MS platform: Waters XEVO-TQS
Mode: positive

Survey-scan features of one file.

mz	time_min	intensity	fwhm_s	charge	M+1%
238.921	1.21	1.2e7	63	-	-
165.234	1.21	1.1e7	66	-	-
154.926	1.21	1.1e7	57	-	-
211.137	1.21	1.1e7	57	-	-
120.034	1.21	1.0e7	60	-	-
161.713	1.21	1.0e7	70	-	-
240.842	1.21	9.8e6	63	-	-
161.584	1.21	9.3e6	73	-	-
162.289	1.21	8.5e6	73	-	-
351.912	1.21	8.4e6	13	-	-
351.528	1.21	8.3e6	16	-	-
240.906	1.21	8.2e6	60	-	-
241.098	1.21	8.1e6	73	-	-
185.336	1.21	8.0e6	57	-	-
350.183	1.21	7.9e6	19	-	-
369.644	1.21	7.6e6	41	-	-
121.634	1.21	7.5e6	51	-	-
184.376	1.21	7.5e6	63	-	-
241.162	1.21	7.4e6	32	-	-
163.889	1.27	1.3e8	54	-	-
164.017	1.27	1.3e8	57	-	-
163.953	1.27	1.3e8	57	-	-
164.081	1.27	1.3e8	51	-	-
163.761	1.27	1.3e8	51	-	-
163.825	1.27	1.3e8	57	-	-
163.697	1.27	1.3e8	51	-	-
164.145	1.27	1.2e8	57	-	-
164.209	1.27	1.1e8	54	-	-
163.569	1.27	1.0e8	51	-	-
163.505	1.27	8.6e7	35	-	-
166.066	1.27	8.4e7	51	-	-
166.002	1.27	8.3e7	57	-	-
165.874	1.27	7.9e7	57	-	-
165.810	1.27	7.9e7	54	-	-
165.746	1.27	7.8e7	51	-	-
164.273	1.27	7.7e7	54	-	-
165.618	1.27	7.3e7	51	-	-
165.682	1.27	7.1e7	54	-	-
166.194	1.27	6.8e7	54	-	-
165.554	1.27	6.0e7	51	-	-
